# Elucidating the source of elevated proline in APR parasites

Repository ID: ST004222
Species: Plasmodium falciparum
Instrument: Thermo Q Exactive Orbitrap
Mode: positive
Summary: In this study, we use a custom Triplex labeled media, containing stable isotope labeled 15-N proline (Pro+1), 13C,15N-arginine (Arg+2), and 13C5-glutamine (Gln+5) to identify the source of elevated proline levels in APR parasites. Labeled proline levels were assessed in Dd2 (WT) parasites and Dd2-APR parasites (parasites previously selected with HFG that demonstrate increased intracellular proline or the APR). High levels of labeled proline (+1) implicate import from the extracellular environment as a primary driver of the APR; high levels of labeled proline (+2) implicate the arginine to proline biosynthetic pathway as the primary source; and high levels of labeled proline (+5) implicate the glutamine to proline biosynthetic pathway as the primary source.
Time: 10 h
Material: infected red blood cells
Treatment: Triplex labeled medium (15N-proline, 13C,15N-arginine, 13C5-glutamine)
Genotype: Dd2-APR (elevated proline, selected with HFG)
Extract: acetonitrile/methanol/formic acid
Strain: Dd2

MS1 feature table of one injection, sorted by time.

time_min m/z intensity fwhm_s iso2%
1.89 212.092 6.5e5 3 -
1.89 197.154 6.0e5 3 -
1.89 183.102 4.8e5 7 -
1.89 161.133 4.2e5 3 -
1.89 229.180 3.9e5 3 -
1.89 254.212 3.8e5 2 -
1.89 243.160 3.8e5 2 -
1.89 101.060 3.6e5 2 -
1.89 111.081 3.6e5 3 -
1.89 389.135 3.6e5 2 -
1.89 193.123 3.5e5 3 -
1.89 135.117 3.5e5 2 -
1.89 245.139 3.5e5 3 -
1.89 115.076 3.4e5 3 -
1.89 283.145 3.3e5 2 -
1.89 313.119 3.3e5 2 -
1.89 438.380 2.9e5 2 -
1.89 267.159 2.9e5 3 -
1.89 149.096 2.8e5 7 -
1.89 109.065 2.8e5 4 -
1.89 181.026 2.7e5 4 -
1.89 154.087 2.7e5 4 -
1.89 258.207 2.7e5 3 -
1.89 139.112 2.6e5 2 -
1.89 147.117 2.6e5 3 -
1.89 81.070 2.6e5 3 -
1.89 89.060 2.5e5 11 -
1.89 129.091 2.4e5 3 -
1.89 526.220 2.3e5 2 -
1.89 682.563 2.3e5 2 -
1.89 373.140 2.3e5 3 -
1.89 627.536 2.2e5 3 -
1.89 299.186 2.2e5 2 -
1.89 259.155 2.1e5 2 -
1.89 169.123 2.1e5 3 -
1.89 240.196 2.0e5 2 -
1.89 98.060 2.0e5 3 -
1.89 424.364 2.0e5 2 -
1.89 142.123 2.0e5 5 -
1.89 258.098 2.0e5 3 -
1.89 181.159 1.9e5 3 -
1.89 245.175 1.9e5 3 -
1.89 285.124 1.8e5 4 -
1.89 163.112 1.8e5 6 -
1.89 183.138 1.8e5 3 -
1.89 97.101 1.8e5 2 -
1.89 268.228 1.7e5 2 -
1.89 85.065 1.7e5 3 -
1.89 153.055 1.6e5 4 -
1.89 696.144 1.6e5 3 -
1.89 417.337 1.6e5 3 -
1.89 182.082 1.6e5 4 -
1.89 185.081 1.6e5 7 -
1.89 343.189 1.6e5 2 -
1.89 249.149 1.6e5 3 -
1.89 131.086 1.5e5 4 -
1.89 295.154 1.5e5 5 -
1.89 298.275 1.5e5 3 -
1.89 161.096 1.4e5 7 -
1.89 130.087 1.4e5 7 -
1.89 399.326 1.4e5 3 -
1.89 496.422 1.4e5 2 -
1.89 327.181 1.3e5 4 -
1.89 311.186 1.3e5 5 -
1.89 295.191 1.3e5 3 -
1.89 143.107 1.2e5 3 -
1.89 209.081 1.2e5 3 -
1.89 512.417 1.2e5 2 -
1.90 333.145 7.2e5 3 -
1.90 212.165 6.9e5 3 -
1.90 152.071 5.5e5 4 -
1.90 179.143 5.2e5 3 -
1.90 95.086 5.0e5 3 -
1.90 367.337 4.9e5 3 -
1.90 339.290 4.4e5 2 -
1.90 229.144 4.3e5 3 -
1.90 283.108 4.2e5 3 -
1.90 167.107 4.0e5 12 -
1.90 199.097 4.0e5 6 -
1.90 300.290 3.9e5 3 -
1.90 195.123 3.8e5 22 -
1.90 141.091 3.7e5 4 -
1.90 165.091 3.6e5 6 -
1.90 179.107 3.4e5 8 -
1.90 239.128 3.3e5 10 -
1.90 139.076 3.2e5 3 -
1.90 242.175 3.1e5 2 -
1.90 256.097 3.0e5 2 -
1.90 558.246 2.9e5 3 -
1.90 97.065 2.9e5 4 -
1.90 217.108 2.9e5 4 -
1.90 383.331 2.6e5 3 -
1.90 181.086 2.5e5 5 -
1.90 149.133 2.4e5 3 -
1.90 270.243 2.3e5 2 -
1.90 177.091 2.2e5 4 -
1.90 244.082 2.2e5 3 -
1.90 265.144 2.2e5 3 -
1.90 258.243 2.1e5 2 -
1.90 200.165 2.1e5 4 -
